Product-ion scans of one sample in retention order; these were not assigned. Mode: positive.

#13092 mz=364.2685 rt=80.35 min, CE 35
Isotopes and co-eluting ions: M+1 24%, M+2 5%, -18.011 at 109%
122.8832  12
137.0308  8
173.1648  6
175.0883  6
221.1104  7
235.1904  13
249.1992  10
315.2889  11
328.0461  15
329.1490  10
333.2287  11
346.0292  100
347.1772  34
355.0675  16

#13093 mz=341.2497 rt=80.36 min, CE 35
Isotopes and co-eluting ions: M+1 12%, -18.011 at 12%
307.3137  4
325.2385  100

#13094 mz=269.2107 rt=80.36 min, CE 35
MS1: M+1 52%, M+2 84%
155.0235  7
161.1529  3
187.1479  5
197.2036  10
199.1773  4
205.1555  4
209.1885  5
211.0124  18
213.1951  5
223.1077  12
226.9288  5
251.2299  100
252.1635  4

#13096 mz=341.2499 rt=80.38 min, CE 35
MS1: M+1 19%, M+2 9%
323.2696  100

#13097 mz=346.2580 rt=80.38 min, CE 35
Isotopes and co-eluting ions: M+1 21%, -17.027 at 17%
165.1525  22
177.0809  19
179.1266  28
199.0738  20
207.1113  33
211.2027  36
223.1571  27
275.2303  48
293.3112  61
296.9031  49
310.1726  100
310.8273  29
315.2024  27
329.2975  45

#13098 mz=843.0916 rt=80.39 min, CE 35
301.8693  100
372.3311  22
461.1128  50
478.4510  15
553.5165  18
567.3095  46
658.6742  16
741.2410  15
751.5161  25
797.1452  33
816.7440  65
824.9007  80

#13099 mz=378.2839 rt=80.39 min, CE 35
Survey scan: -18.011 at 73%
137.0886  19
170.1167  21
219.2438  41
224.7988  25
237.2154  29
280.1755  19
288.9959  21
290.3269  24
316.3447  19
327.2838  25
343.1614  38
360.0713  100
360.9818  83
361.6690  22

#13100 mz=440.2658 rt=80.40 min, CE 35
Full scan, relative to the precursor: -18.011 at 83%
149.0047  13
197.0477  12
297.1756  12
353.3284  34
357.1919  19
357.9255  12
369.1574  32
373.3700  51
404.0532  17
404.9758  42
409.2965  18
413.9809  23
422.2649  100
431.4344  24

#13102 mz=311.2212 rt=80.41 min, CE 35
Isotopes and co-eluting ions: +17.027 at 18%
253.2132  7
275.2300  13
293.1756  100

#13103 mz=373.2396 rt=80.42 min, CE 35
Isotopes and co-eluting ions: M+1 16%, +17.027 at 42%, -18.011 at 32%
160.9147  3
163.0782  4
273.3248  5
279.2177  29
281.2921  13
283.2001  9
327.1836  5
331.2126  8
332.1778  3
338.7338  6
355.3122  100

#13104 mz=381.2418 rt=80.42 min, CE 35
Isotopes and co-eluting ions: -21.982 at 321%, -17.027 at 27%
321.3267  5
323.3502  3
325.3471  4
340.0046  4
363.2364  100
364.1838  7

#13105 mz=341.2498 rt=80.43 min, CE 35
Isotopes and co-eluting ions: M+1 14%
293.2002  10
311.3563  7
323.2821  25
324.3258  100
325.2162  5
333.0115  4

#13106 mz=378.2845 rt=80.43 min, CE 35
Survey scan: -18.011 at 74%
122.9568  29
126.8374  12
167.0764  37
216.7598  13
250.1179  11
288.9728  11
308.3350  8
319.2742  7
343.0487  29
343.7386  7
360.2718  100
361.3149  56
363.3597  16
369.3902  11

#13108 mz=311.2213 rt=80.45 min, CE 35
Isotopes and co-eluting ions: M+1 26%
155.0083  3
253.1253  5
275.2212  16
293.1702  100

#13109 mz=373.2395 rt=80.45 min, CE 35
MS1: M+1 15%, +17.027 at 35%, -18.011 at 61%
172.9368  4
238.2266  4
243.0132  4
265.2090  10
271.1991  4
273.2521  4
279.2452  30
281.1926  14
283.2010  8
311.3433  6
327.3481  16
337.2663  9
355.1942  100
356.2911  4

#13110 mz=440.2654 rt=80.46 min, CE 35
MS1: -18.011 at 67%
140.8942  23
229.2110  30
251.2418  22
266.2730  51
308.1669  35
314.2395  24
345.7439  33
353.2422  67
373.3815  34
387.0518  22
394.2751  55
396.2097  35
399.3199  21
422.3197  100

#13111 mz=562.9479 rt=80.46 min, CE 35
164.0193  22
302.2523  26
335.3807  19
434.9723  20
439.2981  38
450.3057  31
475.5123  41
498.1819  28
509.3515  98
519.2405  50
527.2571  19
531.1252  22
541.1702  92
545.2437  100

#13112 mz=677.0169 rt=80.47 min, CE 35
347.2101  29
419.8184  39
509.3720  37
521.0851  26
618.5495  25
623.1908  23
631.3211  40
641.5694  28
644.4297  100
649.8358  59
651.4297  64
660.6606  58
664.2726  40
666.8476  25

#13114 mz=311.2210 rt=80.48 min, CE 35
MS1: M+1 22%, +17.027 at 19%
183.1241  4
225.0945  4
239.2896  3
251.0309  3
253.1651  6
275.1712  16
293.1801  100

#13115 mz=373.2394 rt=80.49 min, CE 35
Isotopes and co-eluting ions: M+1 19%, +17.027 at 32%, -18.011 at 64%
270.9373  4
279.1561  26
281.2893  19
283.2990  13
289.0880  5
312.7977  9
319.2102  7
323.3952  5
327.2326  12
328.3036  6
332.0783  10
343.0342  4
355.3349  100
363.8799  8

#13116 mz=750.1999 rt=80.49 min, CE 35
491.3687  33
538.1973  28
562.1238  34
566.3980  11
612.4047  100
618.9413  8
631.5467  33
633.7303  12
679.1020  21
680.7945  38
695.2848  7
704.3036  45
713.5153  32
731.7811  95

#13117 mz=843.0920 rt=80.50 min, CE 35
244.8821  20
369.2258  41
425.3085  19
519.3363  16
558.6025  41
716.8138  27
762.3193  100
778.7900  15
798.3534  11
799.4684  26
806.7006  24
815.0587  59
824.2118  100
825.4756  89

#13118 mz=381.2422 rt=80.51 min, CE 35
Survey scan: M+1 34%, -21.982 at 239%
337.3960  4
363.3086  100

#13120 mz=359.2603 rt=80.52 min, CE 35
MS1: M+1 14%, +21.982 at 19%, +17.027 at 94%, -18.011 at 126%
247.1188  7
251.2773  16
265.2035  10
323.1371  6
341.2735  100

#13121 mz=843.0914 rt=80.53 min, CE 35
454.4644  100
671.3457  58
689.2114  91

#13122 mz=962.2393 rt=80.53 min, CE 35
391.1833  36
636.5618  40
715.4542  20
781.1349  100
792.3001  52
831.2260  89
939.0192  48

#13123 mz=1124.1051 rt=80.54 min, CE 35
890.9015  100
990.2281  99
992.0739  93
1079.3997  25

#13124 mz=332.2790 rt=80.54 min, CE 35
154.8160  24
168.8783  14
220.1721  38
240.1489  100
240.7776  11
255.0438  8
265.1019  19
283.1666  48
286.9276  18
301.0120  8
301.7703  18
304.2242  22
314.1327  73
315.1958  77

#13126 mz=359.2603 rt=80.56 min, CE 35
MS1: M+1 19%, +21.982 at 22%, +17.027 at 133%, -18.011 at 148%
247.2368  10
251.1872  30
265.3157  13
323.2368  3
341.2594  100

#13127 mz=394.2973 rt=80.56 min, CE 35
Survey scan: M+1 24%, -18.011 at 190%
193.1475  19
241.1867  16
253.2015  43
271.2966  58
294.2862  26
295.2789  18
309.2506  14
317.3391  37
328.8066  17
333.3530  60
345.2796  33
347.7324  40
376.4472  100
385.4294  38

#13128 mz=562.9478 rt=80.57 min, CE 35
358.3290  100
386.3213  49
399.3564  71
435.1844  40
444.2490  45
472.7950  87
484.1918  38
486.3149  48
521.4073  56
527.5874  44
540.7794  41
541.6538  49
545.0226  93
550.2101  78

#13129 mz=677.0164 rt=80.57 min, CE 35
231.1939  11
324.1628  10
504.2474  17
524.0615  25
532.2410  24
548.7463  9
633.2700  14
634.8907  14
641.1882  18
650.8400  31
658.5749  100
659.9398  34
667.7397  20
668.8335  45

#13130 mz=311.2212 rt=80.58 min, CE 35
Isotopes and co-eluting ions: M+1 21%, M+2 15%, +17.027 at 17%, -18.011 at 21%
277.2437  5
295.2177  100

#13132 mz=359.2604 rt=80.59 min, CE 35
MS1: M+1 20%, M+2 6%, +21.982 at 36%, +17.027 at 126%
251.2010  18
265.1995  7
315.2090  4
323.0938  9
341.2049  100

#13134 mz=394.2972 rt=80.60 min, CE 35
122.9774  12
156.8769  13
187.0246  13
221.2773  16
242.2480  17
266.1548  12
271.1726  18
297.3713  12
306.2527  14
323.0667  14
341.3810  26
344.9757  26
376.4372  100
377.3375  94

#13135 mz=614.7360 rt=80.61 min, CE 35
324.8892  77
393.4167  72
458.4656  59
535.5666  45
547.0165  57
568.3978  63
573.2005  69
577.7609  46
578.8884  51
582.2150  51
596.2433  58
596.9150  100
597.5326  71
605.6407  78

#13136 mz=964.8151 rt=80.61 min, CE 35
804.9280  23
806.3981  34
816.8290  53
910.1321  28
918.6718  12
926.0681  40
943.2483  75
946.2957  100

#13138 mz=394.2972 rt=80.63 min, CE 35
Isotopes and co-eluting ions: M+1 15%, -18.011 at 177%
215.2437  11
227.0384  8
250.9073  22
253.1428  7
322.3850  10
324.3741  7
327.1120  19
343.1648  8
345.1461  7
352.7500  14
363.2979  6
365.8649  11
376.2413  87
377.2901  100

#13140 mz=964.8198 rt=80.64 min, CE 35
354.0478  14
355.8989  42
479.1675  36
509.7043  100
583.4988  34
697.1022  41
754.4331  52
825.3741  53
901.6744  18
918.7980  18

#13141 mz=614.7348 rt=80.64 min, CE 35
222.9406  37
508.4868  44
568.2601  36
573.3917  69
578.7627  14
596.1282  100

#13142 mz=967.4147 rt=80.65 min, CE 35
446.7144  34
489.7014  71
567.7917  80
618.9788  57
843.6194  100
949.3430  82

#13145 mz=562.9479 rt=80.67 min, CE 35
206.9803  17
337.3017  10
345.2131  26
383.9816  10
419.8649  21
432.1752  15
468.1804  19
503.4885  9
509.2657  16
516.5165  29
526.9830  20
535.7731  24
544.4451  100
545.2339  19

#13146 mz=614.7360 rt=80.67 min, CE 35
324.7355  14
361.3120  25
365.2036  28
383.3646  40
474.1133  19
485.4135  22
486.0974  44
551.0486  38
551.8345  28
553.5307  19
555.4741  16
570.3959  29
596.3739  41
597.3440  100

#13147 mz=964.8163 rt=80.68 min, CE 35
611.5045  16
625.9090  72
646.0788  59
692.8276  41
824.6355  100
921.1372  71
946.5244  60

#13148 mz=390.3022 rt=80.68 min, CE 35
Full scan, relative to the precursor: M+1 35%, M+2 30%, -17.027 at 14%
341.2756  100
355.0874  5
358.9980  21
372.2432  5

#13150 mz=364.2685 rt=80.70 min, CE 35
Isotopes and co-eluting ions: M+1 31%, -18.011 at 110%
108.8755  22
111.0478  52
123.1041  32
141.0510  44
142.8946  52
146.8393  30
151.0719  32
165.0103  33
222.1882  65
311.1913  54
312.9972  31
322.3464  100
333.2223  71
347.3765  57

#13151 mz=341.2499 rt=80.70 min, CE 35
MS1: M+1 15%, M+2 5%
307.2719  6
324.7009  5
325.3465  100

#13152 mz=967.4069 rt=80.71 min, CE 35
509.0841  13
669.2416  54
791.0557  25
898.1791  36
940.5676  96
949.1091  100
950.4943  29

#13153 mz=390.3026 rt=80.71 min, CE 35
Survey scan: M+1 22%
341.3384  100
355.2796  9
359.1243  15
372.1284  4

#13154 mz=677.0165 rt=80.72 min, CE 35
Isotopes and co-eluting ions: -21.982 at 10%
275.0372  21
397.8690  22
412.9555  52
454.4434  31
466.0448  67
475.4528  33
563.4432  19
619.4073  73
632.5006  100
640.0066  92
645.5228  25
659.0470  58
660.0947  21
663.6805  51

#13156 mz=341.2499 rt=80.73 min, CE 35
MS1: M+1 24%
247.2498  5
305.2708  3
323.3422  100

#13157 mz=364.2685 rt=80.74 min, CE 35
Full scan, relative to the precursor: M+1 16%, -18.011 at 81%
136.9525  31
164.8960  14
201.1968  18
207.0982  24
262.3013  11
281.2073  17
301.3578  18
302.9383  17
311.2850  16
318.2458  11
333.1723  21
334.7766  39
346.2208  100
347.2113  11

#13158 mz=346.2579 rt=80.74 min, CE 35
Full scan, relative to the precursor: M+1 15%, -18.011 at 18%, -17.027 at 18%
153.1110  12
160.9613  14
175.1819  13
239.1539  17
241.1897  18
253.0547  21
275.3306  13
279.1904  21
293.1984  49
297.3602  24
310.1323  45
311.0211  15
327.8211  27
328.8539  100

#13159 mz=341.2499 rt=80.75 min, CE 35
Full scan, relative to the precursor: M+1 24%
307.3640  7
325.2705  100

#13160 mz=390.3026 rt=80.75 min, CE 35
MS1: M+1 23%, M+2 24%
341.2347  100
354.8118  8
359.0545  15

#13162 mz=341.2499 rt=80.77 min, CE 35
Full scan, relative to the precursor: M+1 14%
247.3008  4
305.2324  3
323.2591  100

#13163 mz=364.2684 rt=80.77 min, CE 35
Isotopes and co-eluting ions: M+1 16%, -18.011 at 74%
136.9607  25
141.0456  10
151.1462  17
161.0043  11
197.2532  7
219.0802  12
264.1205  13
291.2614  10
315.1268  15
323.1917  9
328.8555  19
342.1917  15
346.0736  100
346.8764  39

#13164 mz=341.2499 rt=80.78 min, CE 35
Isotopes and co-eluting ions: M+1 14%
307.3007  6
325.2130  100

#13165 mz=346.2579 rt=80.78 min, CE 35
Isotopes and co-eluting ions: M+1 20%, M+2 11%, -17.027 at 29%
157.0269  16
177.0787  36
191.1677  19
249.9676  17
251.2176  30
253.0572  22
260.9662  19
275.2110  90
293.1084  100
297.0026  19
301.9817  19
311.1639  49
315.1578  19
327.7021  79

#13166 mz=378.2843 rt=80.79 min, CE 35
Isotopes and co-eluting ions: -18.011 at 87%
141.1344  16
151.0751  10
163.0565  9
217.1893  11
231.2648  21
236.1529  11
275.1776  15
278.1945  14
289.3163  22
299.9875  10
329.2956  8
360.0128  100
361.1451  91
369.9706  39

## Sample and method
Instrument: LTQ-FT (Thermo Fisher Scientific)
Sample: blank or medium control
Title: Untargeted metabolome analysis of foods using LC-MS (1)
